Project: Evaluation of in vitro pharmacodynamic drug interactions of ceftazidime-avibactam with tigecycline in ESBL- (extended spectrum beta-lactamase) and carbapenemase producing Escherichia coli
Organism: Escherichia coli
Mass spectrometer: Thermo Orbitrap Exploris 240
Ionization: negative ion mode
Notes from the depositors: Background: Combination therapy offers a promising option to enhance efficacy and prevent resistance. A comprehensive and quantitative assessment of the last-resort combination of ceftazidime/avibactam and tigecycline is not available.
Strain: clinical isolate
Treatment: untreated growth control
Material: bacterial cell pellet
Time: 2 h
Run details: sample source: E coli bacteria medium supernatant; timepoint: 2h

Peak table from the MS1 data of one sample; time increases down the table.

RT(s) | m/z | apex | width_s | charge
244 | 109.041 | 3.8e5 | 5 | -
244 | 145.052 | 2.3e5 | 4 | -
244 | 107.045 | 1.8e5 | 5 | -
244 | 132.057 | 1.7e5 | 5 | -
244 | 130.041 | 1.4e5 | 5 | -
244 | 92.025 | 1.3e5 | 5 | -
244 | 118.041 | 1.2e5 | 5 | -
244 | 131.036 | 1.1e5 | 5 | -
244 | 133.052 | 1.1e5 | 5 | -
244 | 65.999 | 9.8e4 | 6 | -
244 | 82.030 | 9.6e4 | 6 | -
244 | 105.046 | 9.4e4 | 3 | -
244 | 163.063 | 9.3e4 | 6 | -
244 | 148.052 | 8.3e4 | 5 | -
244 | 159.068 | 8.3e4 | 4 | -
244 | 136.052 | 7.8e4 | 6 | -
244 | 73.030 | 1.1e6 | 13 | -
245 | 156.991 | 3.0e5 | 7 | -
245 | 171.068 | 1.3e5 | 6 | -
246 | 65.015 | 6.3e5 | 6 | -
246 | 107.036 | 2.5e5 | 5 | -
246 | 124.052 | 2.0e5 | 6 | -
246 | 122.036 | 7.7e4 | 6 | -
248 | 236.953 | 7.6e4 | 38 | -
248 | 146.966 | 7.5e5 | 13 | -
248 | 87.009 | 2.3e5 | 16 | -
248 | 136.863 | 9.7e4 | 6 | -
249 | 61.018 | 2.1e6 | 15 | -
249 | 107.036 | 1.9e5 | 3 | -
249 | 132.057 | 1.9e5 | 3 | -
249 | 145.052 | 1.8e5 | 3 | -
249 | 171.068 | 1.8e5 | 3 | -
249 | 157.052 | 1.4e5 | 3 | -
249 | 186.079 | 1.3e5 | 3 | -
249 | 163.063 | 1.2e5 | 3 | -
249 | 159.068 | 1.1e5 | 3 | -
249 | 130.041 | 1.1e5 | 3 | -
249 | 198.079 | 8.9e4 | 3 | -
249 | 121.052 | 8.8e4 | 3 | -
249 | 131.036 | 7.6e4 | 3 | -
249 | 148.052 | 7.4e4 | 3 | -
249 | 105.046 | 7.2e4 | 3 | -
249 | 213.090 | 7.1e4 | 3 | -
251 | 106.041 | 9.3e5 | 3 | 1
251 | 136.863 | 9.1e4 | 3 | -
251 | 132.868 | 4.0e5 | 12 | -
251 | 87.045 | 7.3e4 | 104 | -
252 | 141.017 | 1.2e6 | 4 | -
252 | 146.966 | 8.1e5 | 7 | -
252 | 156.991 | 3.2e5 | 4 | -
253 | 65.015 | 4.3e5 | 7 | -
253 | 283.068 | 9.3e4 | 11 | -
254 | 177.078 | 7.5e4 | 16 | -
254 | 203.940 | 7.0e4 | 26 | -
254 | 141.017 | 1.2e6 | 3 | -
255 | 85.030 | 1.4e5 | 74 | -
256 | 155.002 | 4.4e5 | 12 | -
257 | 156.991 | 3.4e5 | 7 | -
258 | 136.863 | 1.0e5 | 10 | -
259 | 83.025 | 1.0e6 | 6 | 1
259 | 109.041 | 3.2e5 | 4 | -
259 | 91.030 | 2.7e5 | 3 | -
259 | 107.036 | 2.6e5 | 2 | -
259 | 145.052 | 2.3e5 | 2 | -
259 | 124.052 | 2.2e5 | 3 | -
259 | 132.057 | 1.8e5 | 2 | -
259 | 107.045 | 1.8e5 | 2 | -
259 | 133.052 | 1.4e5 | 2 | -
259 | 130.041 | 1.3e5 | 3 | -
259 | 118.041 | 1.3e5 | 2 | -
259 | 92.025 | 1.2e5 | 4 | -
259 | 65.999 | 1.2e5 | 3 | -
259 | 120.057 | 9.9e4 | 5 | -
259 | 131.036 | 9.9e4 | 4 | -
259 | 163.063 | 9.6e4 | 3 | -
259 | 110.036 | 8.3e4 | 3 | -
259 | 136.052 | 7.6e4 | 3 | -
259 | 122.036 | 7.5e4 | 2 | -
259 | 148.052 | 7.3e4 | 3 | -
259 | 123.057 | 7.2e4 | 4 | -
259 | 134.036 | 7.0e4 | 3 | -
259 | 61.018 | 2.1e6 | 7 | -
261 | 208.935 | 1.1e5 | 44 | -
261 | 61.988 | 8.0e4 | 3 | -
261 | 121.030 | 7.9e4 | 39 | -
262 | 134.895 | 1.7e5 | 12 | -
262 | 267.074 | 1.1e6 | 12 | 1
266 | 179.038 | 1.1e5 | 27 | -
267 | 121.030 | 8.2e4 | 3 | -
270 | 61.018 | 2.1e6 | 8 | -
271 | 65.015 | 5.9e5 | 13 | -
271 | 109.041 | 2.2e5 | 4 | -
271 | 107.036 | 1.4e5 | 4 | -
271 | 145.052 | 1.4e5 | 4 | -
271 | 124.052 | 1.3e5 | 5 | -
271 | 107.044 | 1.0e5 | 4 | -
271 | 132.057 | 9.7e4 | 3 | -
271 | 130.041 | 9.7e4 | 3 | -
271 | 133.052 | 9.2e4 | 3 | -
271 | 171.068 | 8.2e4 | 5 | -
271 | 159.068 | 7.8e4 | 3 | -
271 | 65.999 | 7.8e4 | 3 | -
271 | 164.072 | 2.9e5 | 26 | -
273 | 155.002 | 3.5e5 | 6 | -
273 | 261.124 | 1.0e5 | 14 | 1
275 | 61.018 | 2.1e6 | 4 | -
277 | 130.087 | 3.5e5 | 24 | -
278 | 61.018 | 2.0e6 | 4 | -
279 | 155.002 | 3.0e5 | 127 | -
279 | 61.018 | 2.1e6 | 3 | -
279 | 170.095 | 7.5e4 | 3 | -
281 | 137.105 | 2.0e6 | 16 | -
281 | 222.082 | 7.1e4 | 19 | -
283 | 61.018 | 2.1e6 | 3 | -
283 | 106.041 | 9.4e5 | 3 | 1
283 | 73.030 | 8.0e5 | 13 | -
283 | 156.991 | 3.7e5 | 26 | -
284 | 83.025 | 5.0e5 | 16 | -
284 | 65.015 | 3.8e5 | 11 | -
285 | 174.829 | 7.8e4 | 21 | -
286 | 130.087 | 4.8e5 | 11 | -
286 | 164.072 | 4.3e5 | 8 | -
286 | 180.924 | 1.7e5 | 39 | -
286 | 61.018 | 2.1e6 | 5 | -
287 | 73.030 | 8.8e5 | 2 | -
287 | 164.072 | 5.8e5 | 2 | -
287 | 115.040 | 1.9e5 | 14 | -
289 | 134.866 | 2.8e5 | 38 | -
289 | 179.038 | 9.0e4 | 3 | -
291 | 61.018 | 2.1e6 | 6 | -
291 | 73.030 | 8.9e5 | 21 | -
291 | 136.863 | 1.7e5 | 22 | -
291 | 132.868 | 7.3e5 | 34 | -
293 | 136.863 | 1.6e5 | 14 | -
293 | 222.044 | 1.3e5 | 8 | -
294 | 150.042 | 9.3e4 | 8 | -
295 | 170.062 | 1.6e5 | 3 | -
296 | 179.038 | 1.1e5 | 18 | -
296 | 281.249 | 5.5e5 | 345 | -
296 | 379.147 | 3.5e5 | 11 | 1
296 | 328.081 | 1.1e5 | 14 | -
296 | 357.153 | 9.5e4 | 11 | -
297 | 363.173 | 6.2e5 | 11 | -
297 | 255.069 | 5.1e5 | 18 | 1
297 | 445.176 | 1.1e5 | 13 | -
297 | 423.182 | 1.1e5 | 11 | 1
297 | 572.228 | 1.0e5 | 8 | -
297 | 308.127 | 9.4e4 | 11 | -
298 | 356.172 | 3.5e5 | 27 | 1
298 | 344.057 | 1.9e5 | 11 | 1
298 | 346.027 | 1.7e5 | 14 | -
298 | 133.992 | 9.5e4 | 21 | -
298 | 254.070 | 8.2e4 | 6 | -
298 | 61.018 | 2.2e6 | 5 | -
298 | 171.095 | 1.7e6 | 11 | 1
298 | 252.095 | 7.1e5 | 17 | 1
298 | 305.956 | 3.3e5 | 12 | -
298 | 303.959 | 2.3e5 | 12 | -
298 | 312.104 | 1.8e5 | 14 | 1
298 | 307.953 | 1.7e5 | 13 | -
298 | 228.051 | 1.4e5 | 18 | -
298 | 282.252 | 1.2e5 | 143 | -
298 | 235.954 | 1.1e5 | 43 | -
298 | 355.188 | 1.0e5 | 43 | 1
298 | 309.951 | 7.7e4 | 6 | -
298 | 321.101 | 7.1e4 | 16 | -
299 | 169.089 | 1.7e6 | 11 | -
299 | 153.065 | 1.4e6 | 9 | 1
299 | 170.087 | 3.8e5 | 4 | -
299 | 268.069 | 2.9e5 | 16 | -
299 | 376.153 | 2.4e5 | 11 | 1
299 | 227.104 | 2.0e5 | 9 | 1
299 | 271.043 | 1.1e5 | 20 | -
299 | 461.150 | 8.5e4 | 14 | -
299 | 170.099 | 8.2e4 | 6 | -
299 | 170.122 | 2.0e5 | 10 | -
299 | 278.000 | 1.3e5 | 16 | -
301 | 170.088 | 3.3e5 | 6 | -
301 | 267.233 | 2.9e5 | 300 | -
301 | 106.041 | 8.4e5 | 3 | -
301 | 65.015 | 3.1e5 | 49 | 1
301 | 170.123 | 1.3e5 | 3 | -
301 | 124.052 | 8.2e4 | 3 | -
303 | 141.017 | 1.7e6 | 39 | -
303 | 330.186 | 1.6e5 | 17 | -
304 | 170.088 | 1.6e5 | 6 | -
304 | 168.836 | 3.8e5 | 10 | -
305 | 130.087 | 1.4e6 | 4 | -
306 | 164.072 | 8.9e5 | 7 | -
306 | 73.030 | 7.5e5 | 5 | -
306 | 346.160 | 8.5e4 | 12 | -
307 | 136.101 | 3.8e5 | 6 | -
308 | 232.119 | 8.1e4 | 13 | -
308 | 61.018 | 2.1e6 | 6 | -
309 | 243.062 | 2.5e5 | 9 | -
310 | 223.798 | 1.3e5 | 66 | -
310 | 225.796 | 8.3e4 | 39 | -
311 | 60.020 | 1.2e5 | 6 | -
311 | 168.836 | 5.5e5 | 3 | -
312 | 136.863 | 1.6e5 | 9 | -
312 | 313.172 | 1.7e5 | 11 | -
312 | 313.931 | 9.3e4 | 28 | -
313 | 222.082 | 2.7e5 | 14 | -
313 | 343.166 | 2.3e5 | 10 | -
313 | 357.207 | 1.3e5 | 10 | 1
314 | 136.101 | 8.3e5 | 9 | -
314 | 297.198 | 3.3e5 | 10 | -
314 | 235.082 | 3.2e5 | 13 | -
314 | 290.181 | 1.4e5 | 10 | -
314 | 179.038 | 1.1e5 | 17 | -
314 | 137.083 | 1.1e5 | 9 | -
314 | 137.126 | 8.2e4 | 4 | -
314 | 311.070 | 8.0e4 | 7 | -
314 | 306.155 | 7.2e4 | 10 | -
314 | 219.108 | 9.1e5 | 14 | -
314 | 73.030 | 6.9e5 | 23 | -
314 | 212.091 | 1.8e5 | 14 | -
314 | 295.094 | 1.5e5 | 14 | -
314 | 316.079 | 9.2e4 | 10 | 1
314 | 233.092 | 8.1e4 | 11 | -
315 | 379.202 | 8.1e4 | 9 | -
315 | 373.185 | 7.4e4 | 9 | -
316 | 106.041 | 3.0e5 | 3 | -
316 | 279.116 | 2.6e5 | 13 | 1
316 | 168.836 | 4.7e5 | 4 | -
317 | 221.801 | 1.3e5 | 41 | -
317 | 164.058 | 1.1e5 | 10 | -
318 | 61.018 | 2.1e6 | 4 | -
318 | 136.101 | 5.6e5 | 5 | -
319 | 132.868 | 5.1e5 | 8 | -
319 | 156.991 | 4.0e5 | 32 | -
320 | 168.836 | 7.0e5 | 5 | -
323 | 141.017 | 1.7e6 | 3 | -
324 | 106.041 | 3.4e5 | 4 | -
326 | 176.826 | 8.2e4 | 3 | -
326 | 198.853 | 7.0e4 | 29 | -
327 | 199.851 | 1.4e5 | 31 | -
327 | 173.831 | 7.1e4 | 30 | -
328 | 168.836 | 8.8e5 | 8 | -
328 | 195.855 | 8.0e5 | 29 | -
328 | 199.849 | 2.6e5 | 29 | 1
328 | 174.829 | 2.6e5 | 35 | -
328 | 132.868 | 5.1e5 | 4 | -
328 | 156.991 | 4.4e5 | 4 | -
328 | 180.924 | 1.5e5 | 18 | -
331 | 197.852 | 9.6e5 | 29 | -
331 | 172.830 | 6.8e5 | 20 | -
331 | 209.949 | 1.5e5 | 40 | -
332 | 227.140 | 1.2e5 | 19 | 1
333 | 156.991 | 4.9e5 | 6 | -
336 | 61.018 | 2.2e6 | 8 | -
336 | 179.038 | 1.1e5 | 9 | -
338 | 137.126 | 9.1e4 | 9 | -
339 | 343.166 | 1.4e5 | 9 | -
340 | 130.087 | 2.2e6 | 13 | 1
340 | 219.108 | 7.9e5 | 14 | -
340 | 73.030 | 5.5e5 | 10 | -
340 | 235.082 | 3.0e5 | 13 | -
340 | 279.116 | 2.8e5 | 13 | -
340 | 297.198 | 2.1e5 | 10 | -
340 | 313.172 | 1.4e5 | 9 | -
340 | 392.156 | 7.7e4 | 10 | -
341 | 136.101 | 7.8e5 | 11 | -
341 | 136.108 | 1.5e5 | 10 | -
341 | 272.968 | 1.2e5 | 13 | 1
341 | 357.207 | 1.0e5 | 9 | -
341 | 212.091 | 9.8e4 | 13 | -
341 | 270.971 | 1.1e5 | 14 | -
342 | 295.094 | 2.0e5 | 13 | -
342 | 179.038 | 1.2e5 | 7 | -
342 | 281.099 | 7.1e4 | 14 | -
343 | 61.018 | 2.2e6 | 5 | -
343 | 170.833 | 1.4e6 | 33 | -
343 | 168.836 | 9.4e5 | 15 | -
343 | 172.832 | 1.9e5 | 5 | -
344 | 174.827 | 1.1e5 | 30 | -
344 | 176.826 | 8.9e4 | 12 | -
346 | 61.018 | 2.1e6 | 5 | -
346 | 162.940 | 8.8e4 | 43 | -
348 | 61.018 | 2.0e6 | 3 | -
348 | 141.017 | 1.9e6 | 26 | -
348 | 201.026 | 1.8e6 | 18 | -
348 | 106.041 | 2.5e5 | 3 | -
348 | 179.038 | 8.4e4 | 3 | -
350 | 296.074 | 4.9e5 | 7 | 1
351 | 61.018 | 2.1e6 | 3 | -
351 | 154.058 | 5.4e5 | 4 | -
351 | 133.992 | 7.0e4 | 22 | -
351 | 201.026 | 1.9e6 | 4 | -
351 | 180.924 | 2.1e5 | 18 | -
351 | 269.055 | 1.8e5 | 7 | 1
352 | 61.018 | 2.0e6 | 2 | -
353 | 73.030 | 5.1e5 | 9 | -
353 | 89.024 | 5.0e5 | 19 | -
353 | 136.863 | 1.6e5 | 17 | -
353 | 182.922 | 9.8e4 | 19 | -
353 | 203.083 | 8.9e4 | 10 | -
353 | 179.038 | 7.7e4 | 4 | -
353 | 154.058 | 1.0e6 | 2 | -
353 | 233.078 | 1.9e5 | 8 | 1
354 | 143.046 | 7.2e4 | 7 | -
355 | 141.017 | 1.9e6 | 9 | -
355 | 176.093 | 1.8e6 | 6 | -
355 | 170.092 | 8.4e5 | 18 | -
355 | 343.166 | 8.1e4 | 11 | -
356 | 179.038 | 8.9e4 | 4 | -
357 | 154.058 | 1.2e6 | 4 | -
358 | 61.018 | 2.1e6 | 3 | -
358 | 203.023 | 2.7e5 | 95 | 1
359 | 176.093 | 2.1e6 | 7 | 1
359 | 162.077 | 7.2e4 | 11 | -
359 | 292.092 | 7.2e4 | 11 | -
360 | 89.024 | 7.2e5 | 11 | -
360 | 132.868 | 6.4e5 | 36 | -
360 | 136.863 | 1.5e5 | 12 | -
360 | 73.030 | 4.9e5 | 4 | -
360 | 235.974 | 3.7e5 | 101 | -
360 | 202.026 | 2.3e5 | 96 | -
360 | 234.976 | 2.1e5 | 80 | -
360 | 102.056 | 1.8e5 | 13 | -
360 | 242.967 | 1.6e5 | 80 | -
360 | 236.971 | 8.4e4 | 71 | -
361 | 134.866 | 1.7e5 | 19 | -
361 | 360.119 | 1.3e5 | 10 | -
361 | 201.026 | 2.1e6 | 8 | 1
361 | 154.058 | 1.7e6 | 5 | -
361 | 244.965 | 1.1e5 | 75 | 1
361 | 179.038 | 9.8e4 | 6 | -
362 | 217.003 | 1.4e6 | 85 | 1
362 | 133.051 | 9.1e4 | 10 | -
363 | 61.018 | 2.0e6 | 2 | -
363 | 240.970 | 2.9e5 | 78 | -
364 | 61.018 | 2.1e6 | 3 | -
364 | 141.017 | 1.9e6 | 7 | -
365 | 283.029 | 9.0e4 | 24 | -
365 | 146.966 | 2.1e6 | 3 | -
366 | 73.030 | 4.6e5 | 2 | -
366 | 61.018 | 2.1e6 | 2 | -
366 | 80.917 | 3.0e5 | 2 | -
366 | 78.919 | 2.5e5 | 2 | -
368 | 180.813 | 2.2e5 | 9 | -
368 | 167.852 | 8.5e4 | 6 | -
368 | 61.018 | 2.1e6 | 3 | -
368 | 78.919 | 4.4e5 | 6 | -
368 | 239.805 | 4.1e5 | 6 | -
368 | 224.763 | 3.5e5 | 6 | -
369 | 212.786 | 1.2e6 | 6 | -
369 | 262.728 | 6.2e5 | 4 | 1
369 | 241.802 | 5.5e5 | 6 | 1
369 | 222.765 | 4.8e5 | 6 | -
369 | 80.917 | 4.6e5 | 4 | -
369 | 220.767 | 2.0e5 | 6 | -
369 | 245.798 | 1.7e5 | 6 | -
369 | 304.680 | 1.6e5 | 4 | 1
369 | 165.895 | 1.3e5 | 6 | -
369 | 169.850 | 1.2e5 | 6 | -
369 | 226.761 | 9.0e4 | 6 | -
370 | 258.733 | 1.0e6 | 4 | 1
370 | 256.735 | 3.9e5 | 5 | -
370 | 302.683 | 1.3e5 | 4 | -
370 | 285.752 | 1.1e5 | 5 | -
370 | 287.750 | 9.4e4 | 4 | -
370 | 218.778 | 6.9e5 | 6 | 1
370 | 176.817 | 5.0e5 | 9 | -
370 | 163.897 | 1.1e5 | 6 | -
371 | 178.815 | 6.9e5 | 9 | -
371 | 333.872 | 2.3e5 | 6 | 1
371 | 331.874 | 1.4e5 | 6 | -
373 | 174.829 | 5.9e5 | 9 | -
373 | 132.868 | 4.4e5 | 4 | -
375 | 331.105 | 3.3e5 | 8 | -
375 | 328.023 | 8.2e4 | 7 | 1
375 | 278.001 | 7.2e4 | 12 | -
375 | 201.026 | 1.7e6 | 3 | -
375 | 289.921 | 8.7e5 | 9 | 1
375 | 287.924 | 7.4e5 | 9 | -
375 | 89.024 | 5.8e5 | 5 | -
375 | 239.035 | 4.8e5 | 13 | -
375 | 293.917 | 1.7e5 | 8 | -
375 | 356.172 | 1.5e5 | 14 | 1
375 | 346.027 | 1.0e5 | 10 | -
375 | 235.954 | 9.9e4 | 10 | -
375 | 255.009 | 9.4e4 | 14 | -
375 | 162.940 | 8.7e4 | 28 | -
376 | 236.061 | 6.2e5 | 14 | -
376 | 156.053 | 4.8e5 | 6 | -
376 | 153.054 | 4.3e5 | 11 | -
376 | 153.061 | 1.8e5 | 12 | 1
376 | 148.044 | 1.4e5 | 11 | -
376 | 179.038 | 1.1e5 | 32 | -
376 | 105.051 | 1.0e5 | 10 | -
376 | 391.113 | 1.0e5 | 9 | 1
376 | 355.188 | 8.6e4 | 8 | -
376 | 174.829 | 6.6e5 | 3 | -
376 | 347.079 | 1.9e5 | 9 | -
376 | 212.016 | 1.8e5 | 14 | -
376 | 312.047 | 1.7e5 | 14 | -
376 | 227.990 | 7.3e4 | 14 | -
377 | 137.105 | 1.0e6 | 6 | -
377 | 252.035 | 2.3e5 | 14 | -
